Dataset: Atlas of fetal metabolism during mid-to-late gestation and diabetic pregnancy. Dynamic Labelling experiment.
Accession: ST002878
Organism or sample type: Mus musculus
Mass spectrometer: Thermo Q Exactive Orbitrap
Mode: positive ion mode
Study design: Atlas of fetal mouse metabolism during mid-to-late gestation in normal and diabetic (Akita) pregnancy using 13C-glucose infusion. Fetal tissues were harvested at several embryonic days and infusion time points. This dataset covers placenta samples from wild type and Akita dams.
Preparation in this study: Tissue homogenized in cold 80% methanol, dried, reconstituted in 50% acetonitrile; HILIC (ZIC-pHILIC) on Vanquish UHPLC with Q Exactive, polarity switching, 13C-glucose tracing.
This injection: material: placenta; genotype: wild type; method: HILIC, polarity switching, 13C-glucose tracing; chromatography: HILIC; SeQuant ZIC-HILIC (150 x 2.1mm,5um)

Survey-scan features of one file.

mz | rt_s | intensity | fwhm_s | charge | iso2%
576.6977 | 391 | 2.2e4 | 25 | - | -
476.7421 | 391 | 2.1e4 | 28 | - | -
204.0973 | 391 | 1.5e4 | 13 | - | -
438.7221 | 391 | 1.4e4 | 25 | - | -
99.0554 | 391 | 1.2e4 | 31 | - | -
146.0807 | 391 | 1.2e4 | 25 | - | -
516.6961 | 391 | 1.2e4 | 25 | - | -
152.0469 | 391 | 1.1e4 | 25 | - | -
360.8123 | 391 | 8.5e3 | 28 | - | -
374.7483 | 391 | 7.0e3 | 19 | - | -
251.9423 | 394 | 6.4e4 | 13 | - | -
176.8668 | 394 | 6.1e4 | 31 | - | -
372.7502 | 394 | 4.6e4 | 31 | - | -
249.0362 | 394 | 4.6e4 | 16 | - | -
144.9818 | 394 | 3.9e4 | 34 | - | -
218.8652 | 394 | 3.6e4 | 34 | - | -
452.6974 | 394 | 3.2e4 | 34 | - | -
312.8876 | 394 | 3.1e4 | 13 | - | -
338.8046 | 394 | 1.8e4 | 34 | - | -
199.1798 | 394 | 1.8e4 | 31 | - | -
118.0650 | 394 | 1.5e4 | 28 | - | -
146.9251 | 394 | 1.1e4 | 25 | - | -
499.8917 | 398 | 7.2e4 | 12 | - | -
354.7784 | 398 | 7.2e4 | 34 | - | -
414.7415 | 398 | 5.6e4 | 31 | - | -
97.0275 | 398 | 5.2e4 | 12 | - | -
144.0651 | 398 | 4.1e4 | 19 | - | -
426.0458 | 398 | 4.0e4 | 12 | - | -
212.0830 | 398 | 3.7e4 | 19 | - | -
599.8475 | 398 | 3.6e4 | 12 | - | -
561.8916 | 398 | 3.4e4 | 12 | - | -
172.1157 | 398 | 3.0e4 | 31 | - | -
398.7680 | 398 | 2.9e4 | 28 | - | -
188.1276 | 398 | 2.6e4 | 16 | - | -
454.6954 | 398 | 2.4e4 | 28 | - | -
116.1068 | 398 | 2.0e4 | 28 | - | -
260.8566 | 398 | 1.8e4 | 31 | - | -
501.8912 | 398 | 1.7e4 | 18 | - | -
194.1170 | 398 | 1.6e4 | 28 | - | -
193.1330 | 398 | 1.6e4 | 31 | - | -
204.0859 | 398 | 1.5e4 | 28 | - | -
158.1170 | 398 | 1.4e4 | 28 | - | -
353.2056 | 398 | 1.4e4 | 25 | - | -
162.9047 | 398 | 1.3e4 | 28 | - | -
142.0858 | 398 | 1.2e4 | 28 | - | -
117.0657 | 398 | 1.2e4 | 15 | - | -
106.0863 | 398 | 1.1e4 | 31 | - | -
120.0903 | 398 | 1.1e4 | 25 | - | -
98.0965 | 398 | 1.0e4 | 28 | - | -
284.8365 | 398 | 1.0e4 | 25 | - | -
560.7230 | 398 | 1.0e4 | 22 | - | -
219.1735 | 398 | 1.0e4 | 25 | - | -
236.8371 | 398 | 1.0e4 | 25 | - | -
246.9274 | 401 | 6.7e4 | 12 | - | -
87.0556 | 401 | 5.7e4 | 12 | - | -
132.1015 | 401 | 5.5e4 | 19 | - | -
171.0162 | 401 | 5.1e4 | 15 | - | -
272.9760 | 401 | 4.3e4 | 15 | - | -
278.8283 | 401 | 3.3e4 | 31 | - | -
436.7236 | 401 | 2.7e4 | 28 | - | -
378.7842 | 401 | 2.6e4 | 28 | - | -
174.1120 | 401 | 2.4e4 | 18 | - | -
112.1161 | 401 | 2.4e4 | 31 | - | -
223.0803 | 401 | 2.0e4 | 18 | - | -
120.1018 | 401 | 1.2e4 | 28 | - | -
614.6529 | 401 | 1.0e4 | 12 | - | -
400.7665 | 401 | 9.9e3 | 25 | - | -
492.6893 | 401 | 9.7e3 | 15 | - | -
96.9294 | 401 | 9.6e3 | 25 | - | -
123.0802 | 401 | 8.2e3 | 28 | - | -
158.1648 | 401 | 7.4e3 | 25 | - | -
261.1433 | 404 | 7.1e4 | 12 | - | -
169.0578 | 404 | 5.3e4 | 22 | - | -
244.9692 | 404 | 4.8e4 | 19 | - | -
131.0468 | 404 | 4.2e4 | 19 | - | -
116.0342 | 404 | 3.6e4 | 12 | - | -
360.8986 | 404 | 3.0e4 | 12 | - | -
192.9979 | 404 | 2.6e4 | 12 | - | -
210.9700 | 404 | 2.5e4 | 12 | - | -
398.8544 | 404 | 2.3e4 | 12 | - | -
140.9170 | 404 | 1.3e4 | 25 | - | -
260.1706 | 404 | 1.1e4 | 12 | - | -
422.1750 | 404 | 1.1e4 | 25 | - | -
478.7402 | 404 | 9.6e3 | 22 | - | -
148.0731 | 407 | 8.0e4 | 15 | - | -
207.0134 | 407 | 7.9e4 | 25 | - | -
542.0657 | 407 | 6.6e4 | 15 | - | -
130.0441 | 407 | 6.5e4 | 12 | - | -
130.0537 | 407 | 5.9e4 | 15 | - | -
114.0549 | 407 | 5.1e4 | 22 | - | -
338.1805 | 407 | 4.7e4 | 18 | - | -
167.0211 | 407 | 4.1e4 | 22 | - | -
524.0554 | 407 | 3.5e4 | 15 | - | -
428.0346 | 407 | 3.4e4 | 15 | - | -
73.7897 | 407 | 3.4e4 | 12 | - | -
156.0416 | 407 | 3.4e4 | 34 | - | -
272.0757 | 407 | 3.3e4 | 18 | - | -
262.9410 | 407 | 3.2e4 | 12 | - | -
212.1049 | 407 | 3.1e4 | 25 | - | -
686.0952 | 407 | 2.7e4 | 12 | - | -
